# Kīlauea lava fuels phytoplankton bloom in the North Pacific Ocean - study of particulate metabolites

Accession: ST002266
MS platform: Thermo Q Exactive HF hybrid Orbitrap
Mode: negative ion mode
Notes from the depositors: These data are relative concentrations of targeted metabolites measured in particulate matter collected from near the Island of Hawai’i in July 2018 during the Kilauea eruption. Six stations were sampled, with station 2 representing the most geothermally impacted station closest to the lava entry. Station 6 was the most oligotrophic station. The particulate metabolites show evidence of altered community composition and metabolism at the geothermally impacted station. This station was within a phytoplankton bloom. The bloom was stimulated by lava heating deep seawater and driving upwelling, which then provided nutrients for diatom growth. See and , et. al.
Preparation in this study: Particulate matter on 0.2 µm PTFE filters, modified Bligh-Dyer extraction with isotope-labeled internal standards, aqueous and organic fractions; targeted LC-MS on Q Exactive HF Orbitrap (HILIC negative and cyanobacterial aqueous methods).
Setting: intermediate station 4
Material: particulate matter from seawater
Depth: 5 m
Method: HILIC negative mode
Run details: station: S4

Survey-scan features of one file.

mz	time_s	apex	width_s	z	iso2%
473.2834	169	1.1e5	26	-	-
227.8030	169	1.1e5	7	-	-
123.6464	169	4.8e4	5	-	-
338.9100	170	9.3e4	13	-	-
154.9979	170	8.3e4	8	-	-
265.1487	170	6.9e4	6	-	-
143.0705	170	5.5e4	14	-	-
135.0290	171	5.2e4	10	-	-
280.2650	174	1.1e5	45	-	-
292.8919	174	6.6e4	6	-	-
325.1852	174	6.4e4	5	-	-
155.9462	175	1.0e5	43	-	-
61.0097	176	1.5e5	11	-	-
235.9535	176	9.1e4	14	-	-
355.0986	177	1.4e5	42	-	-
238.1087	177	1.1e5	53	-	-
61.0170	178	3.8e5	8	-	-
60.9672	178	2.7e5	7	-	-
88.0028	178	6.8e4	6	-	-
212.8721	179	9.4e4	31	-	-
129.0912	179	6.8e4	19	-	-
125.0347	180	1.3e5	14	-	-
312.1711	181	1.2e5	31	-	-
265.1576	181	9.6e4	23	-	-
98.9548	182	1.1e5	9	-	-
428.8372	182	1.1e5	19	-	-
132.8669	183	1.2e5	48	-	-
211.2820	183	7.9e4	31	-	-
148.1124	183	7.5e4	24	-	-
346.8723	184	1.6e5	33	-	-
336.0798	184	1.2e5	11	-	-
250.1452	185	7.5e4	9	-	-
79.9561	186	1.3e5	12	-	-
562.8750	186	1.2e5	15	-	-
212.8344	186	8.4e4	11	-	-
123.9011	187	3.3e5	44	-	-
125.8990	187	1.5e5	19	-	-
426.8391	187	1.1e5	15	-	-
205.8671	187	1.1e5	9	-	-
214.8327	187	9.3e4	14	-	-
203.8686	187	9.2e4	31	-	-
233.1546	187	8.6e4	9	-	-
560.8764	188	1.9e5	26	-	-
61.0270	189	2.0e5	18	-	-
348.8700	189	1.1e5	53	-	-
61.0099	189	1.0e5	7	-	-
112.9982	189	8.8e4	31	-	-
235.9538	189	6.2e4	11	-	-
127.0028	190	9.4e4	10	-	-
281.2489	190	9.2e4	10	-	-
473.2837	191	8.8e4	28	-	-
115.0389	191	7.1e4	5	-	-
71.0126	191	6.7e4	8	-	-
311.1692	191	6.4e4	10	-	-
214.0800	192	2.6e5	29	-	-
377.1428	192	1.9e5	25	-	-
273.0766	193	7.5e4	23	-	-
250.1452	193	6.4e4	7	-	-
186.1132	193	1.1e5	22	-	-
60.9741	193	8.6e4	6	-	-
121.0285	194	3.3e5	37	-	-
249.9703	194	2.5e5	218	-	-
77.9685	194	1.2e5	31	-	-
411.0904	194	8.9e4	10	-	-
129.0547	194	7.6e4	25	-	-
209.0453	195	2.0e5	13	-	-
192.9110	195	1.0e5	23	-	-
87.0076	195	8.6e4	13	-	-
60.9672	196	2.2e5	14	-	-
281.2490	196	8.1e4	5	-	-
140.0095	197	1.9e5	22	-	-
60.9739	197	1.1e5	16	-	-
328.0171	197	8.5e4	7	-	-
96.9837	198	9.7e4	21	-	-
240.8709	198	9.6e4	45	-	-
61.0091	198	9.1e4	22	-	-
101.0233	201	8.1e4	7	-	-
121.9818	201	5.8e4	7	-	-
256.0862	202	1.4e5	56	-	-
182.0123	203	1.9e5	31	-	-
61.0092	203	1.3e5	22	-	-
206.0465	204	1.6e5	46	-	-
137.9397	204	1.1e5	16	-	-
243.1602	204	1.1e5	27	-	-
338.9100	205	8.0e4	15	-	-
281.2489	205	7.7e4	11	-	-
129.0911	205	7.4e4	18	-	-
194.9965	206	9.8e4	12	-	-
426.8392	206	8.1e4	12	-	-
98.0236	206	7.7e4	14	-	-
91.0290	207	2.7e5	7	-	-
233.1545	207	6.5e4	5	-	-
160.9107	207	5.4e4	8	-	-
61.0051	208	1.0e5	13	-	-
61.0110	208	8.3e4	7	-	-
156.9430	208	7.1e4	8	-	-
126.9520	208	8.6e4	7	-	-
239.1130	208	5.8e4	13	-	-
132.8669	209	7.6e4	18	-	-
234.8723	209	5.7e4	8	-	-
227.7957	210	1.3e5	21	-	-
174.9542	210	9.1e4	40	-	-
77.9684	211	1.1e5	8	-	-
366.0359	211	9.9e4	46	-	-
184.0070	211	8.8e4	53	-	-
126.9041	212	3.1e5	12	-	-
117.0183	212	8.3e4	33	-	-
154.9923	212	8.1e4	16	-	-
411.0902	214	6.7e4	6	-	-
357.0622	215	9.5e4	35	-	-
155.9461	216	9.7e4	37	-	-
233.1544	216	6.1e4	5	-	-
60.9745	218	1.2e5	6	-	-
328.0169	218	7.7e4	5	-	-
196.9040	219	8.2e4	7	-	-
212.8720	219	5.6e4	7	-	-
109.0397	220	3.7e5	5	-	-
77.9685	220	9.0e4	6	-	-
72.9919	220	7.7e4	7	-	-
133.9908	221	1.7e5	15	-	-
227.7984	221	1.1e5	11	-	-
98.0236	222	8.3e4	11	-	-
156.9430	222	6.9e4	11	-	-
157.0151	222	3.1e5	20	-	-
61.0023	222	2.7e5	7	-	-
141.0741	222	1.9e5	10	-	-
137.9397	222	1.3e5	19	-	-
61.0270	223	2.0e5	23	-	-
473.2834	223	1.3e5	105	-	-
102.0550	223	9.7e4	13	-	-
234.8722	223	5.2e4	7	-	-
60.9475	224	1.9e5	17	-	-
311.1693	224	6.9e4	10	-	-
87.0440	227	3.7e5	279	-	-
221.0819	228	3.5e5	4	-	-
60.9572	228	1.7e5	7	-	-
214.0803	229	2.8e5	56	-	-
355.0985	229	1.2e5	37	-	-
129.0913	229	8.9e4	15	-	-
115.0390	230	6.7e4	7	-	-
61.0359	232	1.7e5	23	-	-
273.0764	232	7.1e4	10	-	-
193.0663	234	1.9e5	31	-	-
227.7930	234	1.2e5	19	-	-
411.0904	234	9.2e4	13	-	-
117.0183	234	9.2e4	15	-	-
136.9905	234	8.0e4	8	-	-
192.9109	234	7.8e4	11	-	-
103.9978	235	6.9e4	9	-	-
61.0092	236	1.3e5	27	-	-
174.9542	236	6.8e4	8	-	-
83.0239	236	3.1e5	4	-	-
137.0347	236	2.6e5	30	-	-
91.0290	236	9.0e4	9	-	-
88.0029	237	6.3e4	8	-	-
128.0344	237	6.1e4	11	-	-
129.0547	237	5.3e4	11	-	-
60.9672	238	3.2e5	8	-	-
93.0447	238	1.9e5	23	-	-
60.9792	238	1.2e5	22	-	-
96.9837	238	8.5e4	20	-	-
60.9664	239	2.7e5	12	-	-
184.0070	239	9.3e4	22	-	-
233.1545	239	7.8e4	42	-	-
143.0705	239	7.0e4	9	-	-
186.1132	240	1.4e5	27	-	-
156.9431	240	7.7e4	12	-	-
61.0359	241	1.6e5	13	-	-
61.0088	241	8.6e4	8	-	-
192.9129	242	1.4e5	7	-	-
348.8699	242	7.2e4	7	-	-
226.1085	243	8.5e4	20	-	-
196.9033	243	7.5e4	8	-	-
167.0536	243	5.9e4	13	-	-
192.0522	244	1.8e5	10	-	-
60.9672	246	2.6e5	8	-	-
60.9742	246	1.2e5	16	-	-
206.1631	246	7.5e4	16	-	-
60.9751	247	6.7e4	7	-	-
61.0270	249	2.0e5	31	-	-
280.2649	249	1.2e5	126	-	-
227.7960	250	1.4e5	23	-	-
250.1450	250	6.8e4	7	-	-
60.9572	251	1.9e5	12	-	-
238.1087	251	9.2e4	34	-	-
249.0983	251	1.7e5	34	-	-
366.0357	251	8.6e4	21	-	-
129.0547	251	5.8e4	15	-	-
240.8709	252	9.7e4	23	-	-
148.1123	252	6.9e4	8	-	-
277.0105	253	1.7e5	22	-	-
211.2821	253	8.3e4	28	-	-
61.0093	254	1.3e5	9	-	-
60.9475	255	1.4e5	9	-	-
95.9512	255	9.6e4	9	-	-
112.9705	255	9.2e4	8	-	-
212.8722	255	8.3e4	26	-	-
125.8992	256	1.6e5	18	-	-
61.0041	256	1.2e5	22	-	-
79.9562	256	1.1e5	25	-	-
